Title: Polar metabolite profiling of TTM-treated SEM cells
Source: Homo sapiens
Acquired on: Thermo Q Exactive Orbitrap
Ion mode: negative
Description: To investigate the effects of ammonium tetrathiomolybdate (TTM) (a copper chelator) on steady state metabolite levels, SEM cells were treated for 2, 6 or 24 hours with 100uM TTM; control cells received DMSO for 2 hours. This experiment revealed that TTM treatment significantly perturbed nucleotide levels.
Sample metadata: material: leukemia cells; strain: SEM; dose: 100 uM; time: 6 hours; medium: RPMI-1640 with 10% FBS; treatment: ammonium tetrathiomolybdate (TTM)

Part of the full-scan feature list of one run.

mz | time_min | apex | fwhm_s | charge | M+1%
159.010 | 7.73 | 4.4e5 | 23 | - | -
218.066 | 7.73 | 3.7e5 | 28 | - | -
85.029 | 7.73 | 3.6e5 | 21 | - | -
364.068 | 7.75 | 1.2e6 | 13 | - | -
287.051 | 7.75 | 8.8e5 | 8 | - | -
391.000 | 7.75 | 7.0e5 | 6 | - | -
367.068 | 7.75 | 5.4e5 | 21 | - | -
166.015 | 7.75 | 4.5e5 | 18 | - | -
158.045 | 7.75 | 4.0e5 | 7 | - | -
316.067 | 7.75 | 3.2e5 | 13 | - | -
419.063 | 7.75 | 2.9e5 | 10 | - | -
279.058 | 7.77 | 1.7e6 | 7 | - | -
362.053 | 7.77 | 1.5e6 | 12 | - | -
379.069 | 7.77 | 1.2e6 | 14 | - | -
271.066 | 7.77 | 1.0e6 | 12 | - | -
363.056 | 7.77 | 7.6e5 | 21 | - | -
377.072 | 7.77 | 7.0e5 | 23 | - | -
424.972 | 7.77 | 5.4e5 | 9 | - | -
308.078 | 7.77 | 5.2e5 | 7 | - | -
101.060 | 7.77 | 5.1e5 | 32 | - | -
458.114 | 7.77 | 4.8e5 | 9 | - | -
421.078 | 7.77 | 4.8e5 | 17 | - | -
111.020 | 7.77 | 4.0e5 | 15 | - | -
407.083 | 7.77 | 3.8e5 | 27 | - | -
100.985 | 7.77 | 3.7e5 | 18 | - | -
326.072 | 7.77 | 3.7e5 | 9 | - | -
401.039 | 7.77 | 3.6e5 | 8 | - | -
220.046 | 7.77 | 3.5e5 | 10 | - | -
433.078 | 7.77 | 3.5e5 | 21 | - | -
451.089 | 7.77 | 2.9e5 | 10 | - | -
167.035 | 7.77 | 2.6e5 | 15 | - | -
376.049 | 7.79 | 1.1e6 | 10 | - | -
348.054 | 7.79 | 5.8e5 | 12 | - | -
380.063 | 7.79 | 4.9e5 | 7 | - | -
127.040 | 7.79 | 3.7e5 | 15 | - | -
356.083 | 7.81 | 5.0e5 | 6 | - | -
395.063 | 7.81 | 4.6e5 | 8 | - | -
354.067 | 7.81 | 4.5e5 | 9 | - | -
257.048 | 7.81 | 3.4e5 | 13 | - | -
166.051 | 7.81 | 3.2e5 | 15 | - | -
393.083 | 7.83 | 1.7e6 | 9 | - | -
135.037 | 7.83 | 7.3e5 | 10 | - | -
388.984 | 7.83 | 5.4e5 | 9 | - | -
387.037 | 7.83 | 4.6e5 | 12 | - | -
432.106 | 7.83 | 3.9e5 | 6 | - | -
282.061 | 7.83 | 3.2e5 | 16 | - | -
233.047 | 7.84 | 3.4e6 | 48 | - | -
312.000 | 7.84 | 9.8e5 | 21 | - | -
465.068 | 7.84 | 8.9e5 | 12 | - | -
164.038 | 7.84 | 8.3e5 | 6 | - | -
363.037 | 7.84 | 8.0e5 | 13 | - | -
325.041 | 7.84 | 5.5e5 | 9 | - | -
332.030 | 7.84 | 4.3e5 | 8 | - | -
243.061 | 7.84 | 3.6e5 | 15 | - | -
185.968 | 7.86 | 1.6e6 | 14 | - | -
247.026 | 7.86 | 1.4e6 | 13 | - | -
333.027 | 7.86 | 1.3e6 | 12 | - | -
315.063 | 7.86 | 1.3e6 | 12 | - | -
386.093 | 7.86 | 6.2e5 | 10 | - | -
290.088 | 7.86 | 4.8e5 | 29 | - | -
231.031 | 7.86 | 4.7e5 | 8 | - | -
405.066 | 7.86 | 4.5e5 | 15 | - | -
185.986 | 7.86 | 4.1e5 | 7 | - | -
215.056 | 7.86 | 2.7e5 | 8 | - | -
359.001 | 7.86 | 2.4e5 | 8 | - | -
291.052 | 7.88 | 3.2e6 | 9 | - | -
372.073 | 7.88 | 1.6e6 | 7 | - | -
365.072 | 7.88 | 8.5e5 | 25 | - | -
290.056 | 7.88 | 8.0e5 | 7 | - | -
344.078 | 7.88 | 7.2e5 | 9 | - | -
435.058 | 7.88 | 6.0e5 | 14 | - | -
138.968 | 7.88 | 5.8e5 | 20 | - | -
396.095 | 7.88 | 5.3e5 | 6 | - | -
246.030 | 7.88 | 4.1e5 | 8 | - | -
433.098 | 7.88 | 3.9e5 | 21 | - | -
292.996 | 7.88 | 3.8e5 | 6 | - | -
139.040 | 7.88 | 3.3e5 | 8 | - | -
330.083 | 7.88 | 3.2e5 | 7 | - | -
311.007 | 7.90 | 2.6e6 | 13 | - | -
446.989 | 7.90 | 2.5e6 | 10 | - | -
353.052 | 7.90 | 1.6e6 | 9 | - | -
202.035 | 7.90 | 1.1e6 | 8 | - | -
365.053 | 7.90 | 1.1e6 | 13 | - | -
291.082 | 7.90 | 9.6e5 | 7 | - | -
232.050 | 7.90 | 8.5e5 | 46 | - | -
163.013 | 7.90 | 8.0e5 | 6 | - | -
224.019 | 7.90 | 6.7e5 | 11 | - | -
387.065 | 7.90 | 6.5e5 | 7 | - | -
272.041 | 7.90 | 5.1e5 | 23 | - | -
247.063 | 7.90 | 4.9e5 | 8 | - | -
96.977 | 7.90 | 4.5e5 | 30 | - | -
351.093 | 7.90 | 4.1e5 | 8 | - | -
83.762 | 7.90 | 3.6e5 | 6 | - | -
309.052 | 7.92 | 3.3e6 | 12 | - | -
80.965 | 7.92 | 1.2e6 | 53 | - | -
266.998 | 7.92 | 5.5e5 | 12 | - | -
73.029 | 7.92 | 4.3e5 | 20 | - | -
345.074 | 7.94 | 2.9e6 | 13 | 1 | 21
157.062 | 7.94 | 1.6e6 | 9 | - | -
375.085 | 7.94 | 1.5e6 | 8 | - | -
403.110 | 7.94 | 1.4e6 | 6 | - | -
103.007 | 7.94 | 1.1e6 | 8 | - | -
515.033 | 7.94 | 8.6e5 | 7 | - | -
457.028 | 7.94 | 7.8e5 | 7 | - | -
374.112 | 7.94 | 7.4e5 | 11 | - | -
325.058 | 7.94 | 7.0e5 | 11 | - | -
449.005 | 7.94 | 6.9e5 | 7 | - | -
123.009 | 7.94 | 5.1e5 | 7 | - | -
237.124 | 7.94 | 4.9e5 | 35 | - | -
109.040 | 7.96 | 2.1e6 | 11 | - | -
293.068 | 7.96 | 1.7e6 | 9 | - | -
153.030 | 7.96 | 1.4e6 | 22 | - | -
226.035 | 7.96 | 4.4e5 | 28 | - | -
371.028 | 7.98 | 3.3e6 | 8 | - | -
418.995 | 7.98 | 1.8e6 | 17 | - | -
105.008 | 7.98 | 1.7e6 | 23 | - | -
246.061 | 7.98 | 1.1e6 | 11 | - | -
353.018 | 8.00 | 1.5e6 | 10 | - | -
429.033 | 8.00 | 1.3e6 | 6 | - | -
489.054 | 8.02 | 2.1e6 | 7 | - | -
262.061 | 8.02 | 1.1e6 | 20 | - | -
367.099 | 8.04 | 3.2e6 | 11 | - | -
461.059 | 8.04 | 2.8e6 | 10 | - | -
337.088 | 8.04 | 2.4e6 | 13 | - | -
211.001 | 8.04 | 1.7e6 | 8 | - | -
351.054 | 8.06 | 1.8e6 | 11 | - | -
71.014 | 8.07 | 3.6e6 | 13 | - | -
87.009 | 8.07 | 3.0e6 | 21 | - | -
321.044 | 8.07 | 2.4e6 | 18 | - | -
161.026 | 8.09 | 1.3e6 | 31 | - | -
101.004 | 8.09 | 1.3e6 | 9 | - | -
91.731 | 8.09 | 9.8e5 | 15 | - | -
291.082 | 8.11 | 3.1e6 | 17 | - | -
335.062 | 8.11 | 1.9e6 | 14 | - | -
318.082 | 8.13 | 1.3e6 | 15 | - | -
401.038 | 8.13 | 1.2e6 | 9 | - | -
266.030 | 8.15 | 1.4e6 | 15 | - | -
135.002 | 8.15 | 1.3e6 | 7 | - | -
316.990 | 8.17 | 3.1e6 | 17 | - | -
309.053 | 8.17 | 2.4e6 | 8 | - | -
249.024 | 8.17 | 1.8e6 | 15 | - | -
331.066 | 8.17 | 1.1e6 | 16 | - | -
308.980 | 8.17 | 1.0e6 | 18 | - | -
351.093 | 8.19 | 1.2e6 | 15 | - | -
118.014 | 8.21 | 2.7e6 | 13 | - | -
145.014 | 8.23 | 2.8e6 | 25 | - | -
192.988 | 8.23 | 1.4e6 | 14 | - | -
135.045 | 8.25 | 1.6e6 | 7 | - | -
377.033 | 8.25 | 8.8e5 | 14 | - | -
244.046 | 8.27 | 2.3e6 | 15 | - | -
189.051 | 8.27 | 1.6e6 | 24 | - | -
219.031 | 8.27 | 1.3e6 | 17 | - | -
586.991 | 8.27 | 1.3e6 | 14 | - | -
183.006 | 8.28 | 1.8e6 | 12 | - | -
351.002 | 8.28 | 1.3e6 | 9 | - | -
212.056 | 8.28 | 1.1e6 | 31 | - | -
155.000 | 8.28 | 6.2e5 | 9 | - | -
390.036 | 8.30 | 2.0e6 | 8 | - | -
393.078 | 8.30 | 1.5e6 | 10 | - | -
202.035 | 8.30 | 1.3e6 | 24 | - | -
136.891 | 8.30 | 1.2e6 | 22 | - | -
141.019 | 8.30 | 7.1e5 | 12 | - | -
140.035 | 8.30 | 5.5e5 | 31 | - | -
132.868 | 8.32 | 1.9e6 | 24 | - | -
369.012 | 8.32 | 1.5e6 | 17 | - | -
405.028 | 8.32 | 1.4e6 | 10 | - | -
213.981 | 8.32 | 1.4e6 | 23 | - | -
333.082 | 8.32 | 9.9e5 | 8 | - | -
385.062 | 8.32 | 9.7e5 | 8 | - | -
101.004 | 8.32 | 9.5e5 | 12 | - | -
485.077 | 8.32 | 9.2e5 | 8 | - | -
160.842 | 8.34 | 3.5e6 | 9 | - | -
305.032 | 8.34 | 1.6e6 | 13 | - | -
164.836 | 8.34 | 1.6e6 | 9 | - | -
112.985 | 8.34 | 1.3e6 | 26 | - | -
73.029 | 8.36 | 4.8e5 | 20 | - | -
249.061 | 8.38 | 1.1e6 | 38 | - | -
136.863 | 8.38 | 8.0e5 | 5 | - | -
210.040 | 8.38 | 7.2e5 | 20 | - | -
364.068 | 8.38 | 5.9e5 | 16 | - | -
493.062 | 8.38 | 5.6e5 | 15 | - | -
304.067 | 8.38 | 5.1e5 | 13 | - | -
362.041 | 8.40 | 2.1e6 | 18 | - | -
217.082 | 8.40 | 1.5e6 | 16 | - | -
170.045 | 8.40 | 1.1e6 | 14 | - | -
299.040 | 8.40 | 6.5e5 | 9 | - | -
363.055 | 8.40 | 5.8e5 | 9 | - | -
269.030 | 8.40 | 5.5e5 | 13 | - | -
300.064 | 8.40 | 4.8e5 | 7 | - | -
183.049 | 8.40 | 4.0e5 | 14 | - | -
181.014 | 8.40 | 3.8e5 | 16 | - | -
437.074 | 8.42 | 2.3e6 | 23 | - | -
236.077 | 8.42 | 1.5e6 | 18 | - | -
206.067 | 8.42 | 8.8e5 | 89 | - | -
251.040 | 8.42 | 3.9e5 | 10 | - | -
159.029 | 8.42 | 3.6e5 | 9 | - | -
185.081 | 8.42 | 3.4e5 | 13 | - | -
220.046 | 8.44 | 3.0e6 | 17 | - | -
239.003 | 8.44 | 8.9e5 | 22 | - | -
283.264 | 8.44 | 5.8e5 | 151 | - | -
